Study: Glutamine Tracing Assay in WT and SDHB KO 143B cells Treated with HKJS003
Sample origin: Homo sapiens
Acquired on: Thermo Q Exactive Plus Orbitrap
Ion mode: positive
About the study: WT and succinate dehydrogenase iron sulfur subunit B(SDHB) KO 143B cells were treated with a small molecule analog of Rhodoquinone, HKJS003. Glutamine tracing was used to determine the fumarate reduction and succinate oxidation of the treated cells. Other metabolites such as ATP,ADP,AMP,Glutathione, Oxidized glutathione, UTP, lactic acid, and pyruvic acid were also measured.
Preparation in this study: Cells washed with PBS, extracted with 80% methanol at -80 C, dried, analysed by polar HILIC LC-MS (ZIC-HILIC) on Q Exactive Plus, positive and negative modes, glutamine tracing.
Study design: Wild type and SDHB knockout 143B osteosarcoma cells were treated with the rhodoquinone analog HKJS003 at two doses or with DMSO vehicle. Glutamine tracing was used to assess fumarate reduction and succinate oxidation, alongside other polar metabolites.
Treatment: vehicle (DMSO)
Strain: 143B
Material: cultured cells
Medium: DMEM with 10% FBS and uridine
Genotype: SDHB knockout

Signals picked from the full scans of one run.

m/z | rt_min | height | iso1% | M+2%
360.033 | 12.54 | 1.2e5 | - | -
133.099 | 12.54 | 7.2e4 | - | -
329.101 | 12.54 | 5.2e4 | - | -
354.086 | 12.54 | 4.9e4 | - | -
219.190 | 12.54 | 4.2e4 | - | -
147.078 | 12.54 | 3.5e4 | - | -
289.274 | 12.54 | 3.5e4 | - | -
185.184 | 12.54 | 3.4e4 | - | -
110.097 | 12.54 | 3.3e4 | - | -
388.023 | 12.56 | 4.4e4 | - | -
96.081 | 12.59 | 4.4e5 | - | -
303.214 | 12.59 | 8.5e4 | - | -
91.055 | 12.59 | 7.8e4 | - | -
126.078 | 12.59 | 5.0e4 | - | -
94.066 | 12.61 | 4.1e5 | - | -
394.353 | 12.61 | 4.2e4 | - | -
204.087 | 12.61 | 4.1e4 | - | -
135.067 | 12.61 | 4.0e4 | - | -
167.118 | 12.61 | 3.9e4 | - | -
158.081 | 12.61 | 3.8e4 | - | -
350.327 | 12.63 | 5.3e4 | - | -
205.086 | 12.66 | 4.8e4 | - | -
149.096 | 12.66 | 4.1e4 | - | -
142.142 | 12.66 | 3.9e4 | - | -
137.078 | 12.68 | 2.9e5 | - | -
137.080 | 12.68 | 1.4e5 | - | -
93.057 | 12.68 | 1.1e5 | - | -
186.124 | 12.68 | 4.8e4 | - | -
200.165 | 12.68 | 4.2e4 | - | -
183.138 | 12.68 | 4.2e4 | - | -
312.098 | 12.68 | 4.1e4 | - | -
165.102 | 12.68 | 4.1e4 | - | -
74.104 | 12.68 | 3.9e4 | - | -
227.201 | 12.68 | 3.8e4 | - | -
137.019 | 12.71 | 1.2e5 | - | -
137.087 | 12.71 | 1.2e5 | - | -
124.112 | 12.71 | 4.3e4 | - | -
242.999 | 12.71 | 3.4e4 | - | -
188.176 | 12.71 | 3.4e4 | - | -
383.218 | 12.71 | 2.9e4 | - | -
158.922 | 12.73 | 6.5e4 | - | -
101.060 | 12.73 | 5.3e4 | - | -
145.097 | 12.73 | 4.6e4 | - | -
238.953 | 12.73 | 3.7e4 | - | -
91.071 | 12.73 | 3.5e4 | - | -
74.077 | 12.73 | 3.2e4 | - | -
137.082 | 12.75 | 1.7e5 | - | -
258.206 | 12.75 | 4.2e4 | - | -
206.191 | 12.75 | 4.1e4 | - | -
106.029 | 12.75 | 4.0e4 | - | -
214.180 | 12.75 | 3.1e4 | - | -
95.061 | 12.78 | 3.5e5 | - | -
137.062 | 12.78 | 1.6e5 | - | -
133.076 | 12.78 | 7.1e4 | - | -
210.113 | 12.78 | 4.2e4 | - | -
84.064 | 12.78 | 3.7e4 | - | -
123.092 | 12.78 | 3.6e4 | - | -
96.081 | 12.80 | 3.7e5 | 9 | -
104.107 | 12.80 | 2.4e5 | - | -
130.164 | 12.80 | 5.4e4 | - | -
228.171 | 12.80 | 4.4e4 | - | -
163.076 | 12.80 | 3.0e4 | - | -
175.126 | 12.83 | 1.4e5 | - | -
106.087 | 12.83 | 4.5e4 | - | -
186.944 | 12.83 | 4.1e4 | - | -
127.123 | 12.83 | 3.8e4 | - | -
188.107 | 12.83 | 3.6e4 | - | -
117.074 | 12.83 | 3.5e4 | - | -
279.101 | 12.83 | 3.4e4 | - | -
137.096 | 12.83 | 3.3e4 | - | -
137.083 | 12.85 | 1.5e5 | - | -
175.130 | 12.85 | 8.8e4 | - | -
179.091 | 12.85 | 6.5e4 | - | -
137.094 | 12.85 | 5.8e4 | - | -
196.126 | 12.85 | 4.1e4 | - | -
175.090 | 12.85 | 3.9e4 | - | -
218.984 | 12.85 | 3.7e4 | - | -
167.013 | 12.85 | 3.7e4 | - | -
163.123 | 12.85 | 3.6e4 | - | -
130.098 | 12.87 | 1.9e5 | - | -
251.185 | 12.87 | 3.8e4 | - | -
160.097 | 12.87 | 3.5e4 | - | -
158.093 | 12.90 | 2.1e5 | - | -
219.083 | 12.90 | 1.9e5 | - | -
317.060 | 12.90 | 7.5e4 | - | -
386.207 | 12.90 | 5.8e4 | - | -
213.075 | 12.90 | 5.5e4 | - | -
295.078 | 12.90 | 5.3e4 | - | -
123.117 | 12.90 | 5.0e4 | - | -
157.109 | 12.90 | 4.8e4 | - | -
154.098 | 12.90 | 4.6e4 | - | -
182.118 | 12.90 | 3.8e4 | - | -
114.103 | 12.90 | 3.5e4 | - | -
219.109 | 12.92 | 2.2e5 | - | -
237.081 | 12.92 | 3.9e4 | - | -
208.133 | 12.92 | 3.7e4 | - | -
160.133 | 12.92 | 3.6e4 | - | -
176.116 | 12.95 | 3.9e5 | 9 | -
238.115 | 12.95 | 5.4e4 | - | -
779.609 | 12.95 | 4.7e4 | - | -
192.102 | 12.95 | 3.5e4 | - | -
171.157 | 12.95 | 3.1e4 | - | -
134.071 | 12.95 | 3.0e4 | - | -
165.071 | 12.95 | 2.7e4 | - | -
151.035 | 12.97 | 1.0e5 | - | -
436.342 | 12.97 | 4.1e4 | - | -
120.091 | 12.97 | 3.4e4 | - | -
358.234 | 12.97 | 3.3e4 | - | -
222.149 | 12.97 | 3.3e4 | - | -
152.100 | 12.97 | 3.2e4 | - | -
200.201 | 12.97 | 2.9e4 | - | -
256.263 | 12.97 | 2.3e4 | - | -
91.055 | 13.00 | 6.1e4 | - | -
129.114 | 13.00 | 4.9e4 | - | -
482.406 | 13.00 | 4.0e4 | - | -
175.102 | 13.00 | 3.3e4 | - | -
150.059 | 13.00 | 2.9e4 | - | -
154.923 | 13.00 | 2.6e4 | - | -
185.184 | 13.02 | 3.8e4 | - | -
204.087 | 13.02 | 3.4e4 | - | -
167.082 | 13.02 | 3.4e4 | - | -
105.070 | 13.02 | 2.9e4 | - | -
201.160 | 13.02 | 2.9e4 | - | -
147.078 | 13.04 | 4.7e4 | - | -
106.053 | 13.04 | 4.3e4 | - | -
159.100 | 13.04 | 3.5e4 | - | -
126.055 | 13.04 | 3.2e4 | - | -
225.185 | 13.04 | 3.0e4 | - | -
118.082 | 13.07 | 6.1e4 | - | -
130.154 | 13.07 | 5.7e4 | - | -
125.096 | 13.07 | 3.4e4 | - | -
272.186 | 13.07 | 3.0e4 | - | -
526.432 | 13.09 | 3.3e4 | - | -
508.004 | 13.12 | 5.2e4 | - | -
166.098 | 13.12 | 3.3e4 | - | -
84.056 | 13.12 | 2.8e4 | - | -
399.250 | 13.14 | 5.3e4 | - | -
94.046 | 13.14 | 3.9e4 | - | -
198.149 | 13.14 | 2.8e4 | - | -
157.080 | 13.14 | 2.7e4 | - | -
116.053 | 13.16 | 3.7e4 | - | -
211.133 | 13.16 | 3.4e4 | - | -
192.175 | 13.16 | 3.2e4 | - | -
570.459 | 13.16 | 3.0e4 | - | -
142.142 | 13.16 | 2.7e4 | - | -
226.905 | 13.19 | 3.1e4 | - | -
129.055 | 13.19 | 2.5e4 | - | -
193.123 | 13.21 | 2.7e4 | - | -
160.133 | 13.21 | 2.7e4 | - | -
131.156 | 13.21 | 2.6e4 | - | -
222.116 | 13.24 | 3.3e4 | - | -
152.100 | 13.24 | 3.0e4 | - | -
96.056 | 13.24 | 2.4e4 | - | -
91.055 | 13.26 | 6.1e4 | - | -
78.956 | 13.26 | 2.9e4 | - | -
536.374 | 13.26 | 2.2e4 | - | -
240.143 | 13.28 | 3.3e4 | - | -
171.102 | 13.28 | 3.3e4 | - | -
84.064 | 13.28 | 3.1e4 | - | -
117.139 | 13.28 | 3.0e4 | - | -
168.978 | 13.28 | 2.6e4 | - | -
178.086 | 13.36 | 3.4e4 | - | -
130.050 | 13.36 | 2.7e4 | - | -
203.007 | 13.38 | 1.6e5 | - | -
242.999 | 13.38 | 3.6e4 | - | -
162.907 | 13.38 | 3.0e4 | - | -
198.944 | 13.38 | 2.5e4 | - | -
153.066 | 13.38 | 2.1e4 | - | -
189.135 | 13.41 | 3.2e5 | 7 | -
98.985 | 13.41 | 2.4e4 | - | -
220.206 | 13.43 | 3.9e4 | - | -
97.085 | 13.43 | 3.4e4 | - | -
400.244 | 13.43 | 3.2e4 | - | -
169.123 | 13.43 | 3.0e4 | - | -
216.123 | 13.43 | 2.4e4 | - | -
237.164 | 13.43 | 2.2e4 | - | -
74.095 | 13.45 | 1.1e5 | - | -
74.095 | 13.45 | 1.1e5 | - | -
258.939 | 13.45 | 4.3e4 | - | -
175.090 | 13.45 | 3.2e4 | - | -
137.984 | 13.45 | 3.2e4 | - | -
340.884 | 13.45 | 3.1e4 | - | -
125.096 | 13.45 | 3.0e4 | - | -
170.093 | 13.45 | 2.7e4 | - | -
150.027 | 13.45 | 2.7e4 | - | -
344.228 | 13.45 | 2.6e4 | - | -
108.057 | 13.45 | 2.4e4 | - | -
284.889 | 13.48 | 3.2e4 | - | -
127.076 | 13.48 | 2.8e4 | - | -
285.200 | 13.48 | 2.7e4 | - | -
205.004 | 13.50 | 3.2e4 | - | -
113.091 | 13.50 | 3.1e4 | - | -
420.332 | 13.50 | 2.5e4 | - | -
118.091 | 13.53 | 5.7e4 | - | -
429.279 | 13.53 | 3.6e4 | - | -
158.081 | 13.53 | 3.3e4 | - | -
377.229 | 13.53 | 3.2e4 | - | -
257.153 | 13.53 | 2.7e4 | - | -
222.117 | 13.55 | 3.1e4 | - | -
186.124 | 13.55 | 3.0e4 | - | -
132.166 | 13.55 | 2.8e4 | - | -
570.458 | 13.55 | 2.4e4 | - | -
173.129 | 13.55 | 2.3e4 | - | -
110.097 | 13.58 | 3.0e4 | - | -
141.066 | 13.58 | 2.5e4 | - | -
180.067 | 13.58 | 2.4e4 | - | -
383.218 | 13.60 | 3.0e4 | - | -
117.960 | 13.60 | 2.9e4 | - | -
111.021 | 13.62 | 3.1e4 | - | -
225.185 | 13.62 | 3.0e4 | - | -
100.040 | 13.62 | 2.6e4 | - | -
117.067 | 13.62 | 2.6e4 | - | -
180.045 | 13.65 | 3.3e4 | - | -
283.227 | 13.65 | 2.5e4 | - | -
108.057 | 13.65 | 2.5e4 | - | -
117.139 | 13.65 | 2.4e4 | - | -
193.123 | 13.67 | 3.0e4 | - | -
248.237 | 13.67 | 3.0e4 | - | -
204.923 | 13.67 | 2.7e4 | - | -
252.163 | 13.70 | 2.5e5 | 26 | -
210.113 | 13.70 | 4.0e4 | - | -
129.055 | 13.70 | 3.5e4 | - | -
84.056 | 13.70 | 3.4e4 | - | -
222.963 | 13.70 | 3.3e4 | - | -
185.184 | 13.70 | 3.3e4 | - | -
160.133 | 13.70 | 3.0e4 | - | -
109.065 | 13.70 | 2.8e4 | - | -
179.092 | 13.70 | 2.8e4 | - | -
91.055 | 13.72 | 7.1e4 | - | -
118.082 | 13.72 | 6.1e4 | - | -
130.154 | 13.72 | 5.6e4 | - | -
105.070 | 13.72 | 3.2e4 | - | -
167.082 | 13.72 | 2.4e4 | - | -
183.138 | 13.74 | 3.4e4 | - | -
169.123 | 13.74 | 2.5e4 | - | -
163.123 | 13.77 | 3.0e4 | - | -
300.202 | 13.77 | 2.2e4 | - | -
300.892 | 13.79 | 4.6e4 | - | -
503.319 | 13.79 | 3.7e4 | - | -
130.164 | 13.82 | 5.0e4 | - | -
89.073 | 13.82 | 3.8e4 | - | -
168.978 | 13.82 | 3.4e4 | - | -
294.228 | 13.82 | 3.0e4 | - | -
354.036 | 13.82 | 2.7e4 | - | -
214.180 | 13.82 | 2.5e4 | - | -
281.939 | 13.82 | 2.5e4 | - | -
133.099 | 13.84 | 6.8e4 | - | -
200.201 | 13.84 | 3.1e4 | - | -
142.098 | 13.84 | 2.9e4 | - | -
226.905 | 13.84 | 2.6e4 | - | -
101.060 | 13.87 | 4.3e4 | - | -
96.056 | 13.87 | 3.1e4 | - | -
198.113 | 13.87 | 2.9e4 | - | -
246.170 | 13.87 | 2.7e4 | - | -
113.091 | 13.89 | 4.2e4 | - | -
78.956 | 13.89 | 2.6e4 | - | -
158.081 | 13.89 | 2.5e4 | - | -
75.103 | 13.91 | 4.1e4 | - | -
214.099 | 13.91 | 2.9e4 | - | -
237.164 | 13.91 | 2.4e4 | - | -
160.076 | 13.91 | 2.1e4 | - | -
72.045 | 13.94 | 3.9e4 | - | -
240.143 | 13.94 | 3.1e4 | - | -
170.154 | 13.94 | 3.0e4 | - | -
131.156 | 13.99 | 3.5e4 | - | -
311.101 | 13.99 | 2.5e4 | - | -
198.149 | 13.99 | 2.2e4 | - | -
133.099 | 14.01 | 4.9e4 | - | -
389.345 | 14.01 | 4.7e4 | - | -
686.202 | 14.01 | 3.9e4 | - | -
212.085 | 14.01 | 2.3e4 | - | -
377.926 | 14.01 | 2.2e4 | - | -
196.126 | 14.03 | 3.9e4 | - | -
161.096 | 14.03 | 3.5e4 | - | -
222.117 | 14.03 | 3.2e4 | - | -
103.006 | 14.03 | 3.1e4 | - | -
118.083 | 14.08 | 4.2e4 | - | -
400.244 | 14.08 | 2.7e4 | - | -
148.087 | 14.08 | 2.4e4 | - | -
237.955 | 14.11 | 7.6e4 | - | -
118.091 | 14.11 | 5.1e4 | - | -
123.092 | 14.11 | 3.1e4 | - | -
383.218 | 14.11 | 2.9e4 | - | -
166.117 | 14.11 | 2.9e4 | - | -
204.923 | 14.13 | 3.0e4 | - | -
211.169 | 14.13 | 2.8e4 | - | -
206.056 | 14.13 | 2.6e4 | - | -
178.086 | 14.13 | 2.5e4 | - | -
142.098 | 14.13 | 2.4e4 | - | -
377.229 | 14.16 | 2.8e4 | - | -
84.064 | 14.16 | 2.7e4 | - | -
248.237 | 14.16 | 2.6e4 | - | -
256.984 | 14.18 | 3.1e4 | - | -
141.066 | 14.20 | 2.9e4 | - | -
150.128 | 14.20 | 2.4e4 | - | -
91.055 | 14.23 | 6.6e4 | - | -
179.092 | 14.23 | 3.2e4 | - | -
313.176 | 14.25 | 3.7e4 | - | -
526.432 | 14.25 | 2.5e4 | - | -
127.112 | 14.25 | 2.2e4 | - | -
274.994 | 14.25 | 2.2e4 | - | -
420.332 | 14.28 | 2.3e4 | - | -
150.027 | 14.30 | 3.3e4 | - | -
238.952 | 14.30 | 2.5e4 | - | -
104.107 | 14.35 | 1.9e5 | - | -
225.149 | 14.35 | 3.0e4 | - | -
201.160 | 14.35 | 2.6e4 | - | -
178.086 | 14.37 | 3.5e4 | - | -
200.201 | 14.37 | 3.0e4 | - | -
253.180 | 14.37 | 2.6e4 | - | -
103.006 | 14.37 | 2.5e4 | - | -
133.101 | 14.37 | 2.4e4 | - | -
235.081 | 14.37 | 2.3e4 | - | -
78.956 | 14.40 | 3.4e4 | - | -
197.129 | 14.40 | 2.5e4 | - | -
383.218 | 14.40 | 2.3e4 | - | -
130.098 | 14.42 | 3.5e4 | - | -
100.040 | 14.42 | 2.3e4 | - | -
198.124 | 14.42 | 2.1e4 | - | -
119.040 | 14.45 | 2.9e4 | - | -
127.076 | 14.45 | 2.9e4 | - | -
169.122 | 14.45 | 2.8e4 | - | -
228.171 | 14.45 | 2.4e4 | - | -
198.185 | 14.47 | 3.4e4 | - | -
185.184 | 14.47 | 3.0e4 | - | -
285.200 | 14.47 | 2.8e4 | - | -
213.185 | 14.47 | 2.8e4 | - | -
389.346 | 14.47 | 2.7e4 | - | -
142.142 | 14.49 | 3.2e4 | - | -
122.060 | 14.49 | 2.9e4 | - | -
214.099 | 14.49 | 2.7e4 | - | -
256.984 | 14.49 | 2.5e4 | - | -
166.098 | 14.52 | 2.9e4 | - | -
242.999 | 14.54 | 3.6e4 | - | -
240.143 | 14.54 | 3.4e4 | - | -
74.118 | 14.54 | 3.2e4 | - | -
179.990 | 14.54 | 2.8e4 | - | -
111.021 | 14.57 | 4.6e4 | - | -
137.065 | 14.57 | 2.9e4 | - | -
74.061 | 14.59 | 4.2e5 | - | -
108.058 | 14.59 | 2.8e4 | - | -
206.055 | 14.59 | 2.5e4 | - | -
145.108 | 14.59 | 2.5e4 | - | -
162.907 | 14.62 | 3.9e4 | - | -
181.015 | 14.62 | 3.7e4 | - | -
222.116 | 14.62 | 2.8e4 | - | -
313.176 | 14.62 | 2.6e4 | - | -
165.102 | 14.64 | 3.7e4 | - | -
94.046 | 14.64 | 3.5e4 | - | -
76.104 | 14.64 | 2.5e4 | - | -
137.984 | 14.64 | 2.4e4 | - | -
226.905 | 14.64 | 2.3e4 | - | -
109.065 | 14.64 | 2.3e4 | - | -
96.056 | 14.64 | 2.2e4 | - | -
88.079 | 14.66 | 3.3e4 | - | -
160.133 | 14.69 | 3.3e4 | - | -
120.091 | 14.71 | 3.6e4 | - | -
289.274 | 14.71 | 2.8e4 | - | -
239.164 | 14.71 | 2.6e4 | - | -
239.201 | 14.71 | 2.6e4 | - | -
163.033 | 14.71 | 2.4e4 | - | -
84.064 | 14.74 | 3.2e4 | - | -
165.071 | 14.74 | 3.0e4 | - | -
166.098 | 14.74 | 2.5e4 | - | -
97.085 | 14.76 | 3.0e4 | - | -
400.244 | 14.76 | 2.6e4 | - | -
213.185 | 14.76 | 2.3e4 | - | -
105.070 | 14.78 | 3.6e4 | - | -
238.953 | 14.78 | 3.4e4 | - | -
161.096 | 14.78 | 2.9e4 | - | -
178.159 | 14.78 | 2.8e4 | - | -
166.117 | 14.78 | 2.4e4 | - | -
158.081 | 14.81 | 3.5e4 | - | -
429.279 | 14.81 | 3.0e4 | - | -
150.027 | 14.81 | 2.9e4 | - | -
131.165 | 14.81 | 2.9e4 | - | -
118.082 | 14.83 | 5.2e4 | - | -
186.124 | 14.83 | 3.2e4 | - | -
78.956 | 14.83 | 2.8e4 | - | -
131.071 | 14.83 | 2.7e4 | - | -
274.994 | 14.86 | 3.6e4 | - | -
336.087 | 14.86 | 2.7e4 | - | -
100.040 | 14.86 | 2.5e4 | - | -
182.154 | 14.86 | 2.5e4 | - | -
270.215 | 14.86 | 2.2e4 | - | -
74.104 | 14.91 | 4.6e4 | - | -
148.087 | 14.91 | 3.1e4 | - | -
74.118 | 14.91 | 2.8e4 | - | -
197.117 | 14.91 | 2.5e4 | - | -
127.112 | 14.91 | 2.4e4 | - | -
74.101 | 14.93 | 5.1e4 | - | -
130.163 | 14.93 | 4.1e4 | - | -
268.104 | 14.93 | 3.7e4 | - | -
212.165 | 14.93 | 2.5e4 | - | -
229.236 | 14.98 | 2.8e4 | - | -
610.185 | 14.98 | 2.7e4 | - | -
167.013 | 14.98 | 2.7e4 | - | -
179.092 | 14.98 | 2.3e4 | - | -
214.180 | 15.00 | 3.4e4 | - | -
253.180 | 15.00 | 3.1e4 | - | -
